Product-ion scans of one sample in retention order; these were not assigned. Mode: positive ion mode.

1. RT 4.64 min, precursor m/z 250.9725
strong (>30%): 133.9714 115.9605
medium (5-30%): 217.8677 200.0652 191.0045 188.9053 185.9219 177.9185 167.9178 147.0928 136.0848 133.9897 117.9994 116.9610

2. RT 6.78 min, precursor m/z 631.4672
strong (>30%): 327.2291
medium (5-30%): 586.3029 475.0912 361.2123 329.2380 328.2296 328.1955 321.2359 304.8728 293.2198 283.1952 251.1638 242.8479 177.1111

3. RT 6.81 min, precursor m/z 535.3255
strong (>30%): 535.3251
medium (5-30%): 533.4103 496.7574 489.7206 379.2326 366.8098 321.2418 311.9871 311.9239 272.9335 268.2935 185.0061 184.8791 163.1523

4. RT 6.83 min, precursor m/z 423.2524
strong (>30%): 359.2035 343.1910 341.1974 203.0210 198.9998 190.9984 189.0060 185.0090 184.9872 176.9846 174.9901 173.0111 170.9948 158.9966

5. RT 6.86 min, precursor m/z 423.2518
strong (>30%): 359.2080 341.1964 203.0192 187.0286 185.0084 184.9847 183.0412 176.9862 174.9940 173.0114 170.9953 158.9967 156.9779 153.0205

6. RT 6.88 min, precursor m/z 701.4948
strong (>30%): 373.2316 327.2243
medium (5-30%): 543.2242 511.0758 375.2491 374.2359 372.2578 371.1674 351.2531 328.2299 325.2086 253.9339 189.8992 172.1544

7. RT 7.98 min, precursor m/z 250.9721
strong (>30%): 115.9609
medium (5-30%): 218.9225 217.9148 208.9415 185.9249 166.9778 161.9586 136.9698 133.9695 131.9728 126.0044 117.9639 113.9626 97.9940

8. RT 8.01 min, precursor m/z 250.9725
strong (>30%): 133.9703 115.9596
medium (5-30%): 217.8679 203.9400 191.9068 190.9333 149.9075 137.9229 134.9696 131.0974 116.9636 113.9655 97.9926 54.0729

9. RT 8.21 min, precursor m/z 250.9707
strong (>30%): 133.9717 115.9600
medium (5-30%): 203.9416 181.0611 177.9149 174.9001 170.9464 160.9105 152.9517 125.9575 118.9546 117.9594 113.9629 97.9933

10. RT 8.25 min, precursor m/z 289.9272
strong (>30%): 115.9597
medium (5-30%): 230.8857 211.9411 209.9252 198.9620 173.0710 172.8641 162.8834 152.9357 146.9087 133.9711 129.9007 113.9624 87.9186

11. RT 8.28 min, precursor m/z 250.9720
strong (>30%): 133.9713 115.9603
medium (5-30%): 208.0610 190.8646 185.9250 168.9278 132.9771 131.9179 120.9530 116.9598 113.9654 102.9036 99.9867 97.9957

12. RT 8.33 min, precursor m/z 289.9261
strong (>30%): 133.9723 115.9595 113.9638
medium (5-30%): 246.9631 237.9076 227.9546 219.8927 208.8822 191.8710 155.0421 154.9233 152.9427 134.9638 61.0690

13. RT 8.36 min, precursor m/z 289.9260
strong (>30%): 133.9708 115.9593
medium (5-30%): 227.9576 222.8872 221.9297 209.9416 202.8944 190.9498 174.8966 161.8903 157.8977 113.9607 113.9145 97.9848

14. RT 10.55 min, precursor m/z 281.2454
strong (>30%): 149.0229
medium (5-30%): 224.0514 195.1915 189.8713 169.0927 160.1168 159.1048 150.0255 138.9891 129.0680 121.1014 121.0301 109.0994 105.0712

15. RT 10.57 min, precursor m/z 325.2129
strong (>30%): 325.2133
medium (5-30%): 301.2657 286.2226 285.2711 263.0922 230.8548 222.8578 220.8711 149.0225 133.1021 130.9785 124.0856 116.9739 109.1008

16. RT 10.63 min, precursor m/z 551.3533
strong (>30%): 551.3550
medium (5-30%): 465.2506 378.7171 303.2118 301.1314 277.2153 254.2820 170.9980 162.9261 156.0756 155.0468 147.9900 147.1216 105.0743

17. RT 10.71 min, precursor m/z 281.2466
strong (>30%): 149.0232
medium (5-30%): 247.2469 189.8768 157.0991 156.0854 151.0347 150.0256 149.1440 135.1144 133.1028 109.1046 107.0890 97.1116 67.9749

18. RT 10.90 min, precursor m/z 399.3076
strong (>30%): 399.3037
medium (5-30%): 363.2457 329.2447 321.3040 273.2146 189.1309 187.0032 183.0046 171.0251 168.0240 150.0919 133.0636 115.9640 109.0992

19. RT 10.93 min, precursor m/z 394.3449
strong (>30%): 394.3438
medium (5-30%): 261.1032 259.0868 231.0503 199.0275 190.0298 184.0682 158.9954 150.0882 149.0563 134.0978 131.0078 122.0634 116.9712

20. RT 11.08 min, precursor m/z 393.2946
strong (>30%): 149.0229
medium (5-30%): 355.1814 314.1682 233.9010 187.0230 173.0084 167.0384 158.9913 157.0477 157.0131 151.0269 150.0233 142.9996 122.0634

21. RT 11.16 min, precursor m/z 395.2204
strong (>30%): 331.1784 315.1596 313.1648 199.0246 189.0050 185.0097 184.9848 176.9844 174.9901 173.0091 170.9936 158.9955 156.9789 130.9986

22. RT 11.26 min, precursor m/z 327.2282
strong (>30%): 327.2278
medium (5-30%): 325.2188 251.9068 243.8761 238.8779 235.8961 234.8985 232.8659 230.8590 217.8891 215.8887 212.8772 194.8697 115.9637

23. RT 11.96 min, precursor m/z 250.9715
strong (>30%): 133.9711 115.9612
medium (5-30%): 243.8742 203.9394 203.9017 185.9373 160.9105 157.9090 155.0446 152.9406 141.9564 125.0311 117.9640 113.9640

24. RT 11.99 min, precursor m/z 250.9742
strong (>30%): 115.9607
medium (5-30%): 208.8840 185.9258 177.8711 168.9227 167.9167 163.0254 143.0185 137.9599 133.9713 117.9581 116.9607 113.9655 97.9678

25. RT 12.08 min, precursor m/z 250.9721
strong (>30%): 133.9708 115.9605
medium (5-30%): 204.9162 203.9413 168.9240 156.9811 156.8972 152.9012 151.9773 134.9724 117.9551 116.9605 113.9658 99.9884

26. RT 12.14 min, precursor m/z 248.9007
strong (>30%): 133.9696 115.9604
medium (5-30%): 225.9066 221.0069 208.9424 185.9297 178.9188 176.9709 151.9847 147.9598 137.9650 124.0884 117.9703 113.9637

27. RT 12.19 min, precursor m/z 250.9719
strong (>30%): 133.9710 115.9600
medium (5-30%): 198.9144 188.9445 186.9280 168.9258 167.9192 152.9506 145.0773 129.0097 116.9621 114.8989 113.9646 98.9876

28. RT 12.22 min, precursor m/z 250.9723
strong (>30%): 115.9598
medium (5-30%): 208.9306 193.9028 191.8599 185.9291 178.9109 177.9108 168.9315 163.0271 149.9075 133.9944 133.9693 117.9608 113.9633

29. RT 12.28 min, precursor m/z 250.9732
strong (>30%): 115.9597
medium (5-30%): 226.9503 224.8798 217.9001 203.9413 196.9260 173.9219 172.9664 155.8947 150.9143 133.9707 119.0370 113.9642 99.9212

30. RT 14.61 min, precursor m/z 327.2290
strong (>30%): 327.2297
medium (5-30%): 325.2147 253.1936 233.8972 217.8154 215.8922 208.0326 207.8864 196.9681 192.9466 190.0063 140.0791 117.9639 111.0812

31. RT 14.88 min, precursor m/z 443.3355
strong (>30%): 443.3371
medium (5-30%): 327.2274 281.0719 263.2032 260.0523 232.1759 214.0213 189.9981 168.0019 165.1312 157.0611 145.0966 143.0210 108.0891

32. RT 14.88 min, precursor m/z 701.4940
strong (>30%): 373.2326 327.2271
medium (5-30%): 621.2961 401.3673 375.2464 374.2342 373.1901 371.1859 371.1527 351.2528 328.2339 325.2016 194.9959 162.0221

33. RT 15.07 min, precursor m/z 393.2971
strong (>30%): 149.0233
medium (5-30%): 391.2064 275.1285 209.0833 185.0147 184.9860 174.9914 173.0110 170.9945 158.9935 152.9924 140.9889 116.9864 98.9718

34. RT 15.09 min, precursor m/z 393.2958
strong (>30%): 149.0240
medium (5-30%): 331.1812 209.0845 203.0251 199.0007 185.0061 184.9869 174.9873 173.0143 160.9931 157.0139 155.0075 150.0269 139.9954

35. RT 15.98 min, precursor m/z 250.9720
strong (>30%): 115.9603
medium (5-30%): 211.8929 191.0733 177.9146 167.9151 160.9358 154.9952 133.9707 131.9294 125.9619 116.9627 113.9667 98.9895 97.9931

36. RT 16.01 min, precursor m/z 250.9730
strong (>30%): 133.9694 115.9607
medium (5-30%): 243.8523 240.8569 206.9757 185.9245 178.8945 168.9200 166.9443 150.9331 131.9780 116.9592 113.9631 82.0935

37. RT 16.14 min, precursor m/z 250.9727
strong (>30%): 115.9603
medium (5-30%): 229.9004 186.9306 181.9045 167.9197 148.0902 141.9886 138.0046 133.9696 131.9754 116.9605 114.9661 113.9627 97.9904

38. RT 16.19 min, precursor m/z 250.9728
strong (>30%): 133.9723 115.9600
medium (5-30%): 203.9410 169.9576 167.9165 157.9164 152.9439 149.9110 137.9696 131.9760 130.1319 116.9641 99.9886 52.0446

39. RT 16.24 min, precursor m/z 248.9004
strong (>30%): 133.9687 115.9597
medium (5-30%): 228.9249 226.9637 223.1127 201.8659 190.9387 180.8911 167.9160 156.8872 131.9737 124.0823 116.9706 113.9659

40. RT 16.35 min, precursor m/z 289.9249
strong (>30%): 133.9719 115.9603
medium (5-30%): 262.8870 206.9444 202.0779 184.9116 172.8618 168.9098 163.8830 156.9812 155.9345 152.9460 151.9761 143.9948

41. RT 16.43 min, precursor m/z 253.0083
strong (>30%): 115.9599
medium (5-30%): 225.8735 213.9207 203.9407 181.9393 168.9347 158.9747 150.9116 133.9715 117.9600 114.9521 113.9626 98.9874 98.0036

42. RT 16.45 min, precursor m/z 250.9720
strong (>30%): 133.9704 115.9601
medium (5-30%): 211.9914 203.9373 185.9273 167.9121 166.9957 155.0148 142.0027 140.8964 134.0358 124.9666 113.9637 99.9840

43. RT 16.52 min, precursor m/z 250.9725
strong (>30%): 115.9602
medium (5-30%): 227.9586 188.9669 186.9252 181.9225 168.9304 167.9188 152.9448 148.9114 135.8717 134.9788 133.9699 130.0367 116.9671

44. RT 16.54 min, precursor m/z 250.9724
strong (>30%): 133.9709 115.9593
medium (5-30%): 211.9324 208.9394 205.9212 203.9398 192.0115 188.9688 185.9307 177.9118 167.9168 151.9099 113.9623 99.9888

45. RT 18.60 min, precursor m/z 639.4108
strong (>30%): 639.4067
medium (5-30%): 439.8409 391.1933 365.1411 361.3101 353.1736 341.1777 327.2677 302.1445 301.1432 283.1689 221.1580 185.0552 156.0788

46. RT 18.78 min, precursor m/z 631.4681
strong (>30%): 328.2307 327.2277
medium (5-30%): 425.1253 348.2637 331.2593 328.1854 327.3015 321.2522 301.1349 299.2046 201.9654 196.0211 149.0718 138.0097

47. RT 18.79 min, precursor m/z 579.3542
strong (>30%): 579.3502
medium (5-30%): 576.4280 469.1061 463.2992 390.8449 347.0961 343.2223 337.2131 327.2288 287.1163 281.1056 256.7966 227.0917 161.1051

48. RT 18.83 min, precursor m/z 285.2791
strong (>30%): 283.2101 215.8834 210.8811 194.8683 192.8703 189.1289 172.0823 161.0930 145.1015 121.1023 119.0844 115.9679 111.0792 107.0868

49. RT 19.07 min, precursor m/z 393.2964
strong (>30%): 149.0241
medium (5-30%): 331.1769 322.2526 313.1599 209.1122 189.0096 185.0106 184.9847 174.9910 162.9749 158.9930 156.9798 155.0449 131.0019

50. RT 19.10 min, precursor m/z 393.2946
strong (>30%): 156.9789 149.0229
medium (5-30%): 331.1759 313.1664 198.9992 189.0049 181.0529 174.9879 173.0077 170.9923 158.9954 142.9980 139.9999 116.9773

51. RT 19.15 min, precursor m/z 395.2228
strong (>30%): 349.1890 331.1789 199.0265 189.0049 187.0252 185.0131 184.9863 176.9861 174.9907 173.0113 170.9951 158.9955 156.9798 131.0016

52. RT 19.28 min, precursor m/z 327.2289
strong (>30%): 327.2306 261.8969 245.8848 243.8814 230.8703 220.8669 217.8869 215.8899 192.8703
medium (5-30%): 279.9059 264.8923 262.9032 253.9087 194.8663

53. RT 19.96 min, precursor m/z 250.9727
strong (>30%): 133.9711 115.9602
medium (5-30%): 227.9547 203.9382 186.9443 185.9276 167.9153 152.9455 151.9736 134.9755 131.9785 100.9910 98.9895 97.9936

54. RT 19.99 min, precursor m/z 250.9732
strong (>30%): 133.9706 115.9605
medium (5-30%): 216.8658 203.9331 190.9335 179.1140 170.9647 135.8592 134.9731 126.9702 117.9946 117.9595 115.9047 113.9654

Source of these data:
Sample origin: Homo sapiens
Acquired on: maXis
Study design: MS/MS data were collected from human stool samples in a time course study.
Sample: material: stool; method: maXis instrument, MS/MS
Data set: Human Stool Study from Human Stool
